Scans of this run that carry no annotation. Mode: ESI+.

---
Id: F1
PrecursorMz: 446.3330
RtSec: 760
mz_array: [406.309, 148.076, 336.226, 343.041, 356.078, 250.141, 406.286, 262.246, 344.172, 209.125, 217.076, 279.208, 97.105, 141.922, 166.086, 341.005, 405.226, 233.049, 341.023, 336.216, 375.140, 147.063, 147.072, 251.975, 329.131, 405.280, 406.200, 247.018]
intensity_array: [100, 81, 76, 75, 74, 68, 51, 49, 42, 38, 38, 38, 37, 37, 37, 37, 37, 35, 35, 33, 32, 31, 31, 31, 31, 31, 31, 29]

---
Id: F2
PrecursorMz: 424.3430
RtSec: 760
mz_array: [210.152, 128.070, 182.161, 182.153, 130.060, 111.045, 185.054, 269.145, 128.064, 183.157, 115.079, 424.346, 182.137, 342.243, 406.377, 110.059, 323.156, 129.051, 164.147, 385.014, 283.156, 349.213, 149.136, 299.186, 383.782, 406.279, 100.074, 211.146]
intensity_array: [100, 39, 27, 14, 12, 11, 11, 11, 10, 10, 8, 8, 8, 8, 7, 5, 5, 5, 5, 5, 5, 5, 4, 4, 4, 4, 4, 4]

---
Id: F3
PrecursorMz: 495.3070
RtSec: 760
mz_array: [383.206, 271.075, 384.212, 337.199, 271.094, 225.075, 384.197, 327.086]
intensity_array: [100, 14, 9, 6, 6, 3, 3, 2]

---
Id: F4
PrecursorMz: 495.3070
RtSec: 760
mz_array: [383.204, 384.205, 271.086, 271.074, 384.225, 281.137, 225.079, 337.202, 455.353]
intensity_array: [100, 15, 13, 9, 5, 3, 3, 2, 2]

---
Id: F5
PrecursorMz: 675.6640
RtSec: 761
mz_array: [338.342, 321.317, 339.344, 303.306, 322.321]
intensity_array: [100, 17, 17, 9, 5]

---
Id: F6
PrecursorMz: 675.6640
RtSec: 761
mz_array: [338.342, 321.316, 339.345, 303.306, 321.337, 322.327, 268.264, 240.232, 641.430]
intensity_array: [100, 16, 14, 9, 5, 2, 2, 2, 2]

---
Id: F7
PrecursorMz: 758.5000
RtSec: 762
mz_array: [758.511, 468.250, 184.071, 355.159, 718.934, 544.632, 630.614, 291.197, 673.343, 741.454, 184.088, 175.134, 563.423, 618.114, 258.183, 519.267, 683.442, 89.060, 514.864, 652.567, 281.844, 368.127, 506.599]
intensity_array: [100, 2, 1, 1, 1, 1, 1, 1, 1, 1, 1, 1, 1, 1, 1, 1, 1, 1, 1, 1, 1, 1, 1]

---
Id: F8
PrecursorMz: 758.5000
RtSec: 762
mz_array: [758.507, 661.104, 184.075, 299.225, 544.875, 299.725, 503.116, 515.364, 361.262, 496.503, 175.125, 489.949, 675.378, 479.726, 184.070, 298.826, 430.088, 100.109, 579.466, 625.319, 744.971, 173.116, 393.275, 530.949, 552.890, 561.870, 115.959, 455.991]
intensity_array: [100, 2, 1, 1, 1, 1, 1, 1, 1, 1, 1, 1, 1, 1, 1, 1, 1, 1, 1, 1, 1, 1, 1, 1, 1, 1, 1, 1]

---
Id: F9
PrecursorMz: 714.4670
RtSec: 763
mz_array: [623.299, 297.969, 216.175, 379.063, 265.116, 383.253, 216.873, 683.453, 251.011, 331.223, 700.914, 519.765, 589.238, 59.047, 278.231, 345.021, 390.172, 632.958, 680.496]
intensity_array: [100, 67, 65, 52, 50, 45, 43, 41, 36, 34, 34, 33, 33, 31, 31, 31, 31, 31, 31]

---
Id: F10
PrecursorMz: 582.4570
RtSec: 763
mz_array: [252.195, 152.108, 564.472, 270.202, 252.207, 170.125, 326.233, 403.206, 327.279, 565.475, 345.044, 170.112, 234.140, 124.117, 133.087, 281.172, 423.247, 572.199, 582.458, 153.087, 283.261, 358.304, 515.303, 209.226, 367.770, 401.188, 410.260, 206.042]
intensity_array: [100, 68, 33, 30, 26, 26, 23, 20, 15, 15, 15, 12, 11, 10, 10, 10, 10, 10, 10, 9, 9, 9, 9, 9, 9, 9, 9, 8]

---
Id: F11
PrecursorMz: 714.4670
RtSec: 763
mz_array: [175.138, 655.410, 597.573, 221.051, 589.884, 712.734, 425.288, 120.057, 233.184, 686.930, 287.169, 436.342, 664.765, 498.350, 301.854, 396.318, 456.295, 497.447, 100.108, 101.058, 165.160, 583.901, 584.144, 458.776, 486.953, 663.341, 656.453]
intensity_array: [100, 53, 46, 44, 35, 35, 34, 33, 33, 33, 32, 29, 29, 28, 27, 27, 27, 27, 25, 25, 25, 25, 25, 24, 24, 24, 23]

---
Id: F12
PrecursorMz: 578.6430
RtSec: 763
mz_array: [344.228, 196.873, 453.284, 527.305, 138.056, 177.128, 481.405, 517.179, 171.137, 475.805, 130.071, 340.998, 323.154, 324.974, 545.867, 355.260, 525.275, 537.398, 538.198, 140.917, 298.341, 358.314, 301.071, 389.251, 406.260, 407.209, 480.026]
intensity_array: [100, 82, 80, 80, 69, 67, 65, 55, 53, 53, 49, 49, 47, 45, 45, 43, 43, 41, 41, 39, 39, 39, 37, 37, 37, 37, 37]

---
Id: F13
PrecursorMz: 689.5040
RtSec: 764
mz_array: [359.853, 117.092, 206.088, 670.436, 244.172, 175.134, 316.020, 503.182, 570.943, 605.488, 661.927, 188.104, 209.104, 404.975, 605.448, 661.410, 100.110, 133.081, 287.117, 551.394]
intensity_array: [100, 87, 87, 87, 74, 66, 63, 63, 58, 58, 58, 55, 53, 53, 53, 53, 47, 47, 47, 47]

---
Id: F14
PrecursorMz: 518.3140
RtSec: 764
mz_array: [233.123, 479.321, 196.138, 337.156, 365.190, 419.221, 107.971, 357.258, 417.302, 376.132, 399.286, 418.256, 450.032, 474.271, 169.001, 400.177, 441.420, 477.331, 193.081, 434.192, 477.254, 107.051, 327.036, 387.230]
intensity_array: [100, 92, 90, 77, 77, 74, 64, 62, 59, 56, 54, 54, 54, 54, 51, 51, 51, 51, 49, 49, 49, 46, 46, 46]

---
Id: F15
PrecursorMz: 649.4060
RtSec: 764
mz_array: [115.077, 89.061, 139.081, 522.394, 199.160, 589.520, 59.047, 587.428, 175.143, 217.082, 531.394, 365.057, 274.155, 391.027, 386.971, 426.315, 551.043, 603.446, 245.037, 604.764, 133.078, 604.394]
intensity_array: [100, 67, 61, 61, 60, 60, 49, 49, 47, 44, 42, 40, 39, 39, 35, 35, 35, 35, 33, 33, 32, 32]

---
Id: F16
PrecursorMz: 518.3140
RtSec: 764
mz_array: [213.022, 295.104, 379.228, 331.263, 439.966, 463.268, 235.907, 199.176, 390.278, 208.887, 442.120, 177.121, 415.226, 442.165, 299.084, 238.902, 477.213, 478.333, 490.377, 331.147, 333.086, 357.022]
intensity_array: [100, 85, 69, 39, 38, 38, 37, 35, 35, 34, 34, 32, 32, 32, 31, 28, 28, 28, 28, 27, 27, 27]

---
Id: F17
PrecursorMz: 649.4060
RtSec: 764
mz_array: [649.406, 621.045, 421.078, 628.402, 235.034, 468.985, 414.774, 57.030, 291.226, 365.138, 623.386, 338.946, 217.098, 254.132, 309.159, 460.752, 507.696, 632.411, 636.338, 251.193, 336.290, 454.969, 533.474]
intensity_array: [100, 14, 6, 6, 5, 5, 5, 5, 5, 4, 4, 4, 4, 4, 4, 4, 4, 4, 4, 4, 4, 3, 3]

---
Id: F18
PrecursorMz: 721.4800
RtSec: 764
mz_array: [721.483, 700.008, 667.507, 230.141, 244.100, 663.433, 666.353, 327.276, 175.138, 388.174, 409.020, 306.131, 453.373, 694.937, 465.244, 519.251, 118.093, 544.642, 672.420, 505.353, 515.791, 245.089, 454.120, 676.469, 703.462, 173.115, 553.250, 597.499]
intensity_array: [100, 5, 4, 4, 4, 3, 3, 3, 2, 2, 2, 2, 2, 2, 2, 2, 2, 2, 2, 2, 2, 2, 2, 2, 2, 2, 2, 2]

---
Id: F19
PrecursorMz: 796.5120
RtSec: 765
mz_array: [796.514, 564.776, 479.379, 263.238, 764.483, 725.446, 580.024, 500.517, 553.306, 339.034, 568.670, 425.278, 449.375, 547.376, 634.954, 662.524, 736.471, 177.112, 257.148, 293.143, 667.624, 697.794, 740.398]
intensity_array: [100, 4, 2, 2, 1, 1, 1, 1, 1, 1, 1, 1, 1, 1, 1, 1, 1, 1, 1, 1, 1, 1, 1]

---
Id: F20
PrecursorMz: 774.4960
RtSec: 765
mz_array: [774.503, 309.230, 441.270, 674.957, 358.287, 479.046, 481.323, 512.425, 527.871, 615.965, 633.595, 101.102, 719.728, 115.076, 191.129, 370.143, 734.997, 255.141, 391.228, 505.290, 298.986, 585.385, 604.942, 144.095, 176.004, 309.220, 471.260, 730.443]
intensity_array: [100, 5, 4, 3, 3, 3, 3, 2, 2, 2, 2, 2, 2, 2, 2, 2, 2, 2, 2, 1, 1, 1, 1, 1, 1, 1, 1, 1]

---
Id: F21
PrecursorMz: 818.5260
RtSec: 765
mz_array: [818.515, 574.216, 812.477, 776.977, 418.237, 641.901, 622.135, 569.229, 616.922, 459.046, 774.333]
intensity_array: [100, 12, 7, 5, 5, 5, 4, 4, 4, 4, 4]

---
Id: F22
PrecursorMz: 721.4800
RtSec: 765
mz_array: [304.981, 287.112, 577.256, 629.810, 661.538, 667.873, 680.433, 681.459, 692.969, 358.877, 401.160, 545.264]
intensity_array: [100, 97, 91, 69, 66, 63, 59, 59, 59, 56, 56, 56]

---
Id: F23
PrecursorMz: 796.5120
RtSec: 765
mz_array: [796.515, 376.129, 320.131, 491.275, 335.754, 686.921, 766.980, 718.399, 356.149, 644.509, 728.145, 759.576, 90.975, 316.232, 391.206, 684.156, 251.105, 653.843, 300.683, 383.022, 413.273, 518.009, 624.565, 733.200, 767.018, 780.746, 782.435]
intensity_array: [100, 2, 2, 2, 2, 2, 2, 2, 1, 1, 1, 1, 1, 1, 1, 1, 1, 1, 1, 1, 1, 1, 1, 1, 1, 1, 1]

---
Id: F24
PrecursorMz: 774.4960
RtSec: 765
mz_array: [774.501, 243.179, 231.158, 324.262, 605.359, 406.018, 538.313, 116.084, 642.482, 589.812, 213.128, 403.962, 526.867, 425.091, 727.652, 155.093, 233.174, 481.332, 89.058, 404.974, 466.228, 529.928, 634.177, 674.290, 752.487, 329.206, 698.230, 723.953]
intensity_array: [100, 6, 2, 2, 2, 1, 1, 1, 1, 1, 1, 1, 1, 1, 1, 1, 1, 1, 1, 1, 1, 1, 1, 1, 1, 1, 1, 1]

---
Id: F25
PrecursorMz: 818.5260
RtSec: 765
mz_array: [818.527, 249.109, 541.103, 776.010, 311.970, 503.412, 651.358, 471.865, 797.490, 803.939, 258.882, 393.086, 788.343, 479.321, 527.362, 102.077, 175.130, 695.934, 416.106, 692.378, 695.968]
intensity_array: [100, 6, 4, 4, 3, 3, 3, 3, 3, 3, 2, 2, 2, 2, 2, 2, 2, 2, 2, 2, 2]

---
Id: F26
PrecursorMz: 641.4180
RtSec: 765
mz_array: [502.671, 550.196, 344.120]
intensity_array: [100, 91, 84]

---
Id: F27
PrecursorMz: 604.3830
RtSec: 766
mz_array: [460.352, 249.090, 487.245, 432.242, 425.772, 393.313, 506.348, 314.075, 349.153, 378.909, 391.293, 217.139, 259.095, 280.155, 333.280, 175.129, 536.888, 570.332]
intensity_array: [100, 88, 53, 47, 43, 41, 38, 36, 34, 34, 34, 33, 33, 33, 33, 31, 31, 31]

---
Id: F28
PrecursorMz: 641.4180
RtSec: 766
mz_array: [525.349, 283.277]
intensity_array: [100, 79]

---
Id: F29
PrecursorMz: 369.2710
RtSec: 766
mz_array: [221.116, 324.276, 126.042, 323.120, 352.202, 179.053, 192.107, 225.058, 124.078, 263.133, 294.184, 298.680, 309.197, 333.246, 167.070, 57.064, 100.111, 109.102, 139.020, 179.066, 197.111, 282.125]
intensity_array: [100, 81, 77, 55, 53, 47, 47, 43, 38, 38, 38, 38, 38, 38, 36, 34, 34, 34, 34, 34, 34, 34]

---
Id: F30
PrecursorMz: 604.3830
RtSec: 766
mz_array: [488.325, 543.446, 582.090, 391.241, 375.201, 118.972, 546.287, 165.924, 587.518, 210.123, 225.125, 171.073, 578.352, 417.347, 564.294, 140.956, 235.130, 314.106, 429.281, 575.353, 557.436, 562.229, 317.129]
intensity_array: [100, 97, 94, 92, 81, 78, 78, 75, 69, 67, 67, 64, 64, 58, 58, 56, 56, 56, 56, 56, 53, 53, 50]

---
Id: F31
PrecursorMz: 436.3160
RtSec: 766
mz_array: [149.024, 154.037, 150.021, 167.035, 313.178, 373.228, 220.995, 173.045, 95.084, 71.088, 260.005, 261.112, 395.301, 250.942, 344.088, 280.989, 395.319, 150.030, 376.061, 121.027, 201.094, 347.140, 379.087, 121.020, 97.075, 172.031, 285.165, 309.942]
intensity_array: [100, 15, 12, 8, 6, 6, 5, 4, 4, 4, 4, 3, 3, 3, 3, 3, 3, 3, 3, 3, 3, 3, 3, 2, 2, 2, 2, 2]

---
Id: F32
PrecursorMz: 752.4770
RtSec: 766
mz_array: [156.111, 712.409, 476.498, 701.460, 689.201, 468.169, 494.417, 569.505, 447.865, 611.225, 668.328, 295.202, 564.110, 733.135, 133.085, 376.109, 551.875, 185.151, 503.845, 552.839, 591.118, 707.458]
intensity_array: [100, 47, 32, 27, 21, 20, 20, 20, 18, 18, 18, 17, 17, 17, 16, 16, 16, 16, 16, 16, 16, 16]

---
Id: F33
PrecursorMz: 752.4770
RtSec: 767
mz_array: [572.351, 115.078, 215.127, 245.863, 484.731, 725.107, 730.433, 534.408, 566.061, 712.991, 738.742, 127.148, 148.077, 746.760, 735.504, 118.042, 173.116, 643.411, 713.548, 138.908, 185.114, 523.384, 711.316]
intensity_array: [100, 69, 64, 62, 60, 56, 56, 53, 53, 51, 51, 49, 49, 47, 44, 42, 42, 42, 42, 40, 40, 40, 40]

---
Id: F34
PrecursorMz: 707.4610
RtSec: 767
mz_array: [450.967, 639.421, 380.285, 498.745, 489.859, 201.062, 289.129, 137.107, 402.189, 537.339, 650.391, 547.198, 213.116, 494.975, 519.354, 584.831, 684.769, 594.394, 652.288, 702.159, 210.113, 317.205, 370.206, 624.108, 117.097, 672.447, 683.971, 519.534]
intensity_array: [100, 86, 70, 68, 64, 61, 51, 44, 44, 44, 44, 42, 41, 41, 39, 39, 39, 36, 36, 36, 34, 34, 34, 34, 32, 32, 32, 31]

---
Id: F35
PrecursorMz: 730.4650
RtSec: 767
mz_array: [730.475, 437.762, 648.991, 417.093, 482.337, 708.454, 419.214, 594.848, 723.131]
intensity_array: [100, 1, 1, 1, 1, 1, 1, 1, 1]

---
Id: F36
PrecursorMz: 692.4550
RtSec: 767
mz_array: [438.703, 301.081, 647.481, 415.278, 463.966, 644.406, 344.240, 476.232, 132.038, 398.106, 448.927, 619.403, 619.439, 674.427, 277.137, 387.240, 651.308, 57.033, 380.877, 401.358, 413.249, 656.147, 671.434, 175.126, 197.080, 245.107, 362.943]
intensity_array: [100, 78, 78, 54, 54, 50, 48, 48, 46, 46, 44, 44, 42, 42, 40, 40, 40, 38, 38, 38, 38, 38, 38, 36, 36, 36, 36]

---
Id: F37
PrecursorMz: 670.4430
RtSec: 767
mz_array: [670.452, 495.562, 641.552, 313.254, 140.068, 419.408, 175.132, 411.282, 161.118, 131.087, 490.783, 195.142, 505.589, 515.261, 79.051, 202.856, 301.100, 444.048, 419.304, 559.301]
intensity_array: [100, 1, 1, 1, 1, 1, 1, 1, 1, 1, 1, 1, 1, 1, 1, 1, 1, 1, 1, 1]

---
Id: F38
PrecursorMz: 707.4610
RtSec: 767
mz_array: [707.472, 598.948, 295.131, 520.358, 270.843, 429.335, 635.379, 87.049, 518.355, 89.060, 145.072, 233.089, 698.077, 417.330, 436.046, 511.397, 519.337, 493.137, 518.992, 250.170, 423.184, 533.391, 551.042, 559.911, 560.136, 628.294, 633.140, 672.546]
intensity_array: [100, 2, 2, 2, 1, 1, 1, 1, 1, 1, 1, 1, 1, 1, 1, 1, 1, 1, 1, 1, 1, 1, 1, 1, 1, 1, 1, 1]

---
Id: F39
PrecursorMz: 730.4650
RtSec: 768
mz_array: [730.473, 587.894, 569.178, 245.082, 688.978, 583.800, 133.088, 410.821, 591.042, 317.078, 446.403, 627.840, 688.946, 701.042]
intensity_array: [100, 2, 1, 1, 1, 1, 1, 1, 1, 1, 1, 1, 1, 1]

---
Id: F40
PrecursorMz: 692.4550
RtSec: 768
mz_array: [551.678, 175.149, 140.073, 413.268, 367.949, 184.032, 635.388, 614.918, 664.419, 619.407, 554.363, 474.516, 298.689, 413.284, 652.329, 349.946, 301.069, 302.077, 327.100, 414.272, 665.455, 251.173, 302.145, 538.566, 549.063, 605.243, 265.076, 449.308]
intensity_array: [100, 92, 68, 58, 56, 52, 41, 40, 40, 37, 36, 34, 33, 33, 33, 30, 27, 27, 27, 27, 27, 26, 26, 26, 26, 26, 25, 25]

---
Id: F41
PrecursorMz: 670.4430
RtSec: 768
mz_array: [161.122, 450.494, 630.420, 509.312, 422.831, 115.073, 571.213, 383.065, 403.182]
intensity_array: [100, 91, 91, 70, 65, 60, 60, 58, 58]

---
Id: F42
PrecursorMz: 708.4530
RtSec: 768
mz_array: [417.244, 548.846]
intensity_array: [100, 86]

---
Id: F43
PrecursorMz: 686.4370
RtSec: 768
mz_array: [665.050, 175.139, 133.091]
intensity_array: [100, 58, 47]

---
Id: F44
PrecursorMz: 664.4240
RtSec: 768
mz_array: [233.174, 619.402, 108.085, 473.199, 189.156, 651.825, 608.399, 552.337, 59.050, 309.293, 546.391, 117.087, 367.271, 489.505, 537.724, 611.452, 622.710, 628.848, 638.344, 657.509, 370.996, 102.065, 175.135]
intensity_array: [100, 90, 83, 62, 60, 53, 52, 40, 38, 36, 36, 34, 34, 34, 34, 34, 34, 34, 34, 34, 33, 31, 31]

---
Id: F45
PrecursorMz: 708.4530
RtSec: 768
mz_array: [447.895, 663.450, 572.199]
intensity_array: [100, 99, 56]

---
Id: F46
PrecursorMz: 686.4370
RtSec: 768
mz_array: [648.502, 515.203]
intensity_array: [100, 62]

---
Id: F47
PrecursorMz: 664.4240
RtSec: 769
mz_array: [175.141, 385.687, 595.963, 347.212, 340.749, 468.055, 257.008, 117.093, 539.864]
intensity_array: [100, 100, 100, 93, 71, 71, 54, 48, 48]

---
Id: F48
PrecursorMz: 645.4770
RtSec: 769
mz_array: [512.136, 600.460, 605.426, 463.218, 411.232, 303.156, 130.044, 394.317, 547.383, 599.508, 508.136, 226.965, 291.856, 193.126, 321.026, 419.930, 558.365, 301.150, 415.266, 480.089]
intensity_array: [100, 96, 86, 84, 77, 57, 50, 45, 45, 43, 41, 37, 37, 36, 36, 36, 36, 34, 32, 32]

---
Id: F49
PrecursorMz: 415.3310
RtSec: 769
mz_array: [255.227, 397.348, 379.334, 415.332, 201.130, 243.121, 397.367, 253.203, 379.354, 137.135, 211.157, 220.144, 187.063, 241.194, 157.100, 152.151, 173.133, 229.163, 207.220, 95.088, 398.340, 159.110, 364.311, 175.111, 356.123, 176.114, 219.219, 105.074]
intensity_array: [100, 94, 50, 44, 42, 39, 35, 31, 31, 30, 28, 28, 27, 26, 25, 25, 24, 24, 23, 23, 22, 21, 21, 20, 17, 15, 15, 15]

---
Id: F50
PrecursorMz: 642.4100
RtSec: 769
mz_array: [337.228, 585.414, 523.722, 133.085, 599.376, 255.242, 317.191, 631.329, 523.475, 610.935, 579.753]
intensity_array: [100, 65, 63, 59, 59, 57, 55, 53, 51, 51, 49]

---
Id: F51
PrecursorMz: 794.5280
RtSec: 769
mz_array: [794.539, 664.437, 754.980, 214.134, 374.279, 400.371, 768.484, 531.508, 720.882, 219.159, 460.341, 591.344, 756.443, 560.872, 175.137, 315.986, 441.149, 484.357, 512.322, 708.957, 765.492, 772.493]
intensity_array: [100, 2, 2, 1, 1, 1, 1, 1, 1, 1, 1, 1, 1, 1, 1, 1, 1, 1, 1, 1, 1, 1]

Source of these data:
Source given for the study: cover crops
Preparation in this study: Root exudates analyzed by UPLC coupled to Xevo G2-XS Q-TOF mass spectrometer in fast DDA mode.
Study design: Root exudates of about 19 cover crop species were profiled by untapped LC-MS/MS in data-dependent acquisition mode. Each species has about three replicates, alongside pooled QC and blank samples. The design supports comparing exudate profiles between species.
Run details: material: root exudate
Dataset: CoverCrop RootExudates LCMS/MS DDA
Tags: cover crops
